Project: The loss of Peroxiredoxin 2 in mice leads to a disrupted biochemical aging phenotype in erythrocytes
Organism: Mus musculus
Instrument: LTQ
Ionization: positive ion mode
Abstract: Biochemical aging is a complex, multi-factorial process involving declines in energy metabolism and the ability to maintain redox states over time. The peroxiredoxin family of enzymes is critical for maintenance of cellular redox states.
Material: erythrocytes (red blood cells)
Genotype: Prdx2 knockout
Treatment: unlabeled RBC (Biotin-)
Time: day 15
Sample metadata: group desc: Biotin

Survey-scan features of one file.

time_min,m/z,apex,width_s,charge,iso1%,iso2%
6.36,440.3,1.1e4,4,-,-,-
6.37,209.1,4.3e4,10,-,-,-
6.37,312.0,2.4e4,8,-,-,-
6.37,316.1,2.1e4,9,-,-,-
6.37,228.1,2.1e4,9,-,-,-
6.37,254.1,1.9e4,15,-,-,-
6.37,358.9,1.2e4,5,-,-,-
6.37,106.2,1.2e4,6,-,-,-
6.37,162.1,3.7e4,21,-,-,-
6.37,323.2,3.4e4,9,-,-,-
6.37,295.9,3.2e4,11,-,-,-
6.37,340.2,2.2e4,8,-,-,-
6.37,387.4,1.1e4,5,-,-,-
6.37,804.8,1.1e4,5,-,-,-
6.38,278.3,5.1e4,10,-,-,-
6.38,336.3,4.1e4,2,-,-,-
6.38,170.1,3.8e4,26,-,-,-
6.38,210.9,3.7e4,29,-,-,-
6.38,193.1,3.3e4,23,-,-,-
6.38,389.7,1.2e4,4,-,-,-
6.38,449.9,1.0e4,3,-,-,-
6.38,327.0,9.8e3,8,-,-,-
6.38,388.2,9.2e3,2,-,-,-
6.39,270.1,1.5e4,11,-,-,-
6.39,264.0,1.3e4,12,-,-,-
6.39,482.8,1.1e4,17,1,50,-
6.40,295.0,5.0e4,12,-,-,-
6.40,125.2,1.3e4,31,-,-,-
6.40,309.0,3.9e4,14,-,-,-
6.40,369.3,2.8e4,12,-,-,-
6.40,214.1,2.4e4,11,-,-,-
6.40,222.0,2.2e4,22,-,-,-
6.40,408.6,1.8e4,6,-,-,-
6.40,320.0,9.6e3,4,-,-,-
6.40,341.3,9.0e3,9,-,-,-
6.42,116.2,1.8e4,28,-,-,-
6.43,394.4,4.0e4,4,-,-,-
6.43,370.3,1.3e4,9,-,-,-
6.43,284.9,1.3e4,4,-,-,-
6.44,127.2,2.7e4,32,-,-,-
